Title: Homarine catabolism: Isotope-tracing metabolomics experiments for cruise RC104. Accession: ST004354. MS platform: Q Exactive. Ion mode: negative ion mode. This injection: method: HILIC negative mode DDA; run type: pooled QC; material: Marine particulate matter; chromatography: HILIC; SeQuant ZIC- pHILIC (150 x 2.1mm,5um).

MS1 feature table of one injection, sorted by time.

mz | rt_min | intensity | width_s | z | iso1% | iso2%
98.965 | 17.39 | 1.3e5 | 14 | - | - | -
214.081 | 17.50 | 1.2e5 | 8 | - | - | -
61.987 | 17.61 | 9.0e5 | 8 | - | - | -
98.965 | 17.61 | 1.3e5 | 263 | - | - | -
94.992 | 17.63 | 1.5e5 | 61 | - | - | -
214.080 | 17.66 | 1.2e5 | 6 | - | - | -
61.001 | 17.67 | 1.2e5 | 21 | - | - | -
214.081 | 17.71 | 1.2e5 | 19 | - | - | -
61.987 | 17.75 | 9.4e5 | 24 | - | - | -
145.051 | 17.75 | 1.4e5 | 28 | - | - | -
96.959 | 17.80 | 3.8e5 | 22 | - | - | -
145.051 | 17.85 | 1.2e5 | 7 | - | - | -
61.017 | 17.92 | 1.0e5 | 9 | - | - | -
83.024 | 17.94 | 4.3e5 | 24 | - | - | -
145.051 | 17.94 | 1.8e5 | 5 | - | - | -
61.000 | 17.99 | 1.0e5 | 17 | - | - | -
133.984 | 18.06 | 1.6e5 | 219 | 1 | 9 | -
61.001 | 18.06 | 1.2e5 | 9 | - | - | -
107.035 | 18.11 | 5.7e5 | 13 | - | - | -
145.051 | 18.11 | 2.0e5 | 10 | 1 | 9 | -
122.035 | 18.11 | 1.6e5 | 13 | - | - | -
163.061 | 18.11 | 1.4e5 | 13 | - | - | -
134.035 | 18.11 | 1.3e5 | 18 | - | - | -
131.035 | 18.11 | 1.2e5 | 13 | - | - | -
107.024 | 18.11 | 1.1e5 | 13 | - | - | -
121.051 | 18.11 | 1.1e5 | 47 | - | - | -
150.066 | 18.11 | 1.0e5 | 13 | - | - | -
214.081 | 18.16 | 1.3e5 | 15 | - | - | -
61.987 | 18.23 | 9.1e5 | 33 | - | - | -
75.993 | 18.25 | 2.8e5 | 162 | - | - | -
61.000 | 18.25 | 1.2e5 | 10 | - | - | -
214.081 | 18.31 | 1.1e5 | 5 | - | - | -
61.001 | 18.35 | 1.3e5 | 8 | - | - | -
61.001 | 18.42 | 1.1e5 | 14 | - | - | -
134.981 | 18.46 | 1.8e5 | 237 | - | - | -
214.080 | 18.51 | 1.1e5 | 22 | - | - | -
61.987 | 18.66 | 8.1e5 | 12 | - | - | -
96.959 | 18.70 | 4.4e5 | 13 | - | - | -
61.017 | 18.72 | 1.3e5 | 7 | - | - | -
214.080 | 18.77 | 1.2e5 | 21 | - | - | -
75.993 | 18.89 | 2.8e5 | 32 | - | - | -
214.081 | 18.89 | 1.3e5 | 15 | - | - | -
61.017 | 18.92 | 1.1e5 | 12 | - | - | -
122.035 | 18.96 | 1.5e5 | 32 | - | - | -
131.035 | 18.96 | 1.1e5 | 14 | - | - | -
61.987 | 19.04 | 8.7e5 | 32 | - | - | -
76.990 | 19.04 | 3.5e5 | 128 | - | - | -
61.001 | 19.18 | 1.3e5 | 12 | - | - | -
214.081 | 19.24 | 1.3e5 | 29 | - | - | -
61.000 | 19.26 | 1.2e5 | 9 | - | - | -
61.115 | 19.31 | 9.8e4 | 8 | - | - | -
61.001 | 19.41 | 1.0e5 | 12 | - | - | -
61.017 | 19.44 | 1.1e5 | 9 | - | - | -
65.013 | 19.48 | 1.6e5 | 14 | - | - | -
133.051 | 19.48 | 1.0e5 | 80 | - | - | -
61.017 | 19.50 | 1.2e5 | 7 | - | - | -
61.001 | 19.57 | 1.2e5 | 9 | - | - | -
61.987 | 19.61 | 7.4e5 | 6 | - | - | -
61.000 | 19.67 | 1.3e5 | 14 | - | - | -
214.081 | 19.67 | 1.1e5 | 10 | - | - | -
75.993 | 19.76 | 2.7e5 | 50 | - | - | -
131.035 | 19.78 | 1.0e5 | 16 | - | - | -
61.115 | 19.78 | 1.0e5 | 9 | - | - | -
61.001 | 19.82 | 1.4e5 | 14 | - | - | -
214.081 | 19.84 | 1.4e5 | 15 | 1 | 14 | -
61.987 | 19.86 | 8.5e5 | 18 | - | - | -
61.017 | 19.86 | 1.6e5 | 10 | - | - | -
214.080 | 19.97 | 1.2e5 | 14 | - | - | -
61.017 | 20.24 | 1.5e5 | 6 | - | - | -
214.081 | 20.34 | 1.3e5 | 19 | - | - | -
75.993 | 20.36 | 3.0e5 | 31 | - | - | -
61.001 | 20.38 | 1.1e5 | 17 | - | - | -
94.992 | 20.42 | 2.9e5 | 160 | - | - | -
131.035 | 20.53 | 1.3e5 | 22 | - | - | -
214.081 | 20.56 | 1.2e5 | 9 | - | - | -
61.017 | 20.73 | 1.3e5 | 6 | - | - | -
214.081 | 20.73 | 1.2e5 | 6 | - | - | -
61.001 | 20.75 | 1.2e5 | 9 | - | - | -
61.017 | 20.76 | 1.6e5 | 6 | - | - | -
61.000 | 20.83 | 1.3e5 | 7 | - | - | -
214.081 | 20.83 | 1.2e5 | 6 | - | - | -
61.017 | 20.95 | 1.1e5 | 13 | - | - | -
214.081 | 21.02 | 1.2e5 | 15 | - | - | -
94.992 | 21.04 | 3.2e5 | 54 | - | - | -
61.017 | 21.08 | 1.4e5 | 7 | - | - | -
131.035 | 21.17 | 1.4e5 | 30 | - | - | -
213.074 | 21.21 | 2.2e5 | 540 | - | - | -
75.993 | 21.23 | 3.2e5 | 38 | - | - | -
214.080 | 21.23 | 1.4e5 | 10 | - | - | -
61.000 | 21.27 | 1.4e5 | 5 | - | - | -
214.081 | 21.30 | 1.4e5 | 12 | - | - | -
61.017 | 21.30 | 1.1e5 | 5 | - | - | -
61.115 | 21.30 | 9.8e4 | 12 | - | - | -
131.035 | 21.32 | 1.3e5 | 8 | 1 | 11 | -
212.055 | 21.32 | 9.7e4 | 60 | - | - | -
61.001 | 21.39 | 1.3e5 | 9 | - | - | -
93.008 | 21.45 | 1.1e5 | 17 | - | - | -
92.024 | 21.47 | 3.3e5 | 86 | - | - | -
97.039 | 21.47 | 1.2e5 | 53 | - | - | -
214.081 | 21.56 | 1.3e5 | 19 | - | - | -
61.987 | 21.58 | 7.1e5 | 15 | - | - | -
61.115 | 21.68 | 1.1e5 | 17 | - | - | -
61.987 | 21.70 | 6.9e5 | 5 | - | - | -
131.035 | 21.75 | 2.2e5 | 23 | - | - | -
107.043 | 21.75 | 1.5e5 | 53 | - | - | -
90.008 | 21.75 | 9.9e4 | 47 | - | - | -
132.056 | 21.77 | 4.5e5 | 61 | - | - | -
61.987 | 21.84 | 6.1e5 | 18 | - | - | -
214.081 | 21.84 | 1.2e5 | 10 | - | - | -
214.081 | 21.90 | 1.2e5 | 5 | 1 | 14 | -
61.001 | 21.98 | 1.2e5 | 5 | - | - | -
61.001 | 22.07 | 1.2e5 | 9 | - | - | -
61.987 | 22.15 | 6.8e5 | 14 | - | - | -
61.000 | 22.15 | 1.5e5 | 10 | - | - | -
61.017 | 22.15 | 1.2e5 | 10 | - | - | -
214.080 | 22.19 | 1.1e5 | 33 | - | - | -
61.987 | 22.30 | 6.5e5 | 9 | - | - | -
61.017 | 22.37 | 1.2e5 | 11 | - | - | -
61.115 | 22.39 | 9.8e4 | 13 | - | - | -
61.017 | 22.54 | 1.3e5 | 6 | - | - | -
61.987 | 22.67 | 6.7e5 | 18 | - | - | -
61.017 | 22.67 | 1.1e5 | 8 | - | - | -
214.081 | 22.71 | 1.3e5 | 29 | - | - | -
61.017 | 22.74 | 1.1e5 | 8 | - | - | -
132.056 | 22.76 | 4.5e5 | 65 | - | - | -
61.017 | 22.80 | 1.2e5 | 9 | - | - | -
214.080 | 22.82 | 1.2e5 | 15 | 1 | 15 | -
61.115 | 22.82 | 1.1e5 | 10 | - | - | -
61.000 | 22.93 | 1.5e5 | 14 | - | - | -
61.987 | 22.95 | 5.9e5 | 8 | - | - | -
94.992 | 23.01 | 5.1e5 | 113 | - | - | -
61.017 | 23.01 | 1.7e5 | 14 | - | - | -
214.080 | 23.06 | 1.1e5 | 27 | - | - | -
132.056 | 23.10 | 5.5e5 | 17 | - | - | -
81.044 | 23.10 | 3.3e5 | 51 | - | - | -
131.035 | 23.10 | 2.5e5 | 32 | - | - | -
96.008 | 23.10 | 2.0e5 | 14 | - | - | -
61.987 | 23.12 | 6.8e5 | 10 | - | - | -
99.019 | 23.12 | 3.1e5 | 21 | - | - | -
61.017 | 23.12 | 1.3e5 | 14 | - | - | -
75.993 | 23.16 | 4.5e5 | 179 | - | - | -
134.981 | 23.18 | 2.8e5 | 130 | - | - | -
133.984 | 23.20 | 2.2e5 | 328 | - | - | -
61.115 | 23.20 | 1.5e5 | 9 | - | - | -
74.992 | 23.22 | 3.3e6 | 562 | - | - | -
76.990 | 23.22 | 5.6e5 | 271 | - | - | -
214.081 | 23.22 | 1.4e5 | 26 | - | - | -
100.998 | 23.22 | 1.1e5 | 5 | - | - | -
61.987 | 23.24 | 7.1e5 | 5 | - | - | -
190.974 | 23.24 | 2.0e5 | 446 | - | - | -
61.000 | 23.24 | 1.7e5 | 18 | - | - | -
148.961 | 23.26 | 5.7e5 | 447 | - | - | -
132.983 | 23.28 | 1.0e6 | 440 | - | - | -
90.970 | 23.30 | 3.3e6 | 573 | - | - | -
61.017 | 23.32 | 1.1e5 | 5 | - | - | -
131.035 | 23.34 | 3.3e5 | 21 | - | - | -
61.017 | 23.36 | 2.7e5 | 6 | - | - | -
206.952 | 23.42 | 1.5e5 | 479 | - | - | -
61.001 | 23.48 | 1.9e5 | 31 | - | - | -
61.017 | 23.53 | 2.9e5 | 7 | - | - | -
107.024 | 23.59 | 1.1e6 | 21 | - | - | -
93.008 | 23.59 | 4.8e5 | 21 | - | - | -
94.992 | 23.59 | 4.6e5 | 5 | - | - | -
97.039 | 23.61 | 6.5e5 | 24 | - | - | -
81.044 | 23.61 | 5.2e5 | 26 | - | - | -
145.051 | 23.63 | 5.8e5 | 82 | - | - | -
61.001 | 23.63 | 2.3e5 | 22 | - | - | -
133.040 | 23.63 | 2.1e5 | 35 | - | - | -
94.992 | 23.65 | 4.8e5 | 35 | - | - | -
171.067 | 23.65 | 1.4e5 | 96 | - | - | -
61.017 | 23.76 | 1.7e5 | 10 | - | - | -
65.997 | 23.78 | 5.9e5 | 25 | - | - | -
131.035 | 23.83 | 2.9e5 | 5 | - | - | -
97.039 | 23.86 | 1.0e6 | 24 | - | - | -
61.017 | 23.88 | 2.6e5 | 14 | - | - | -
74.023 | 23.89 | 7.3e5 | 23 | - | - | -
61.017 | 23.91 | 1.6e5 | 9 | - | - | -
100.998 | 23.95 | 2.9e5 | 5 | - | - | -
131.035 | 23.99 | 2.8e5 | 8 | - | - | -
212.094 | 23.99 | 1.2e5 | 22 | - | - | -
74.023 | 24.01 | 9.8e5 | 9 | - | - | -
61.001 | 24.05 | 1.8e5 | 9 | - | - | -
82.029 | 24.07 | 1.1e6 | 42 | - | - | -
65.997 | 24.08 | 9.0e5 | 18 | - | - | -
131.035 | 24.08 | 2.8e5 | 13 | - | - | -
212.055 | 24.08 | 9.9e4 | 40 | - | - | -
61.995 | 24.10 | 2.3e6 | 4 | - | - | -
81.044 | 24.16 | 6.8e5 | 42 | - | - | -
61.115 | 24.18 | 2.0e5 | 19 | - | - | -
61.017 | 24.21 | 2.6e5 | 4 | - | - | -
61.000 | 24.23 | 2.4e5 | 24 | - | - | -
83.993 | 24.23 | 1.5e5 | 55 | - | - | -
162.030 | 24.29 | 1.7e5 | 44 | - | - | -
172.976 | 24.29 | 1.2e5 | 21 | - | - | -
131.035 | 24.31 | 3.1e5 | 6 | - | - | -
176.046 | 24.31 | 2.1e5 | 53 | - | - | -
100.003 | 24.34 | 5.2e5 | 28 | - | - | -
135.019 | 24.34 | 3.3e5 | 43 | - | - | -
162.030 | 24.38 | 1.5e5 | 8 | - | - | -
131.035 | 24.40 | 2.7e5 | 9 | - | - | -
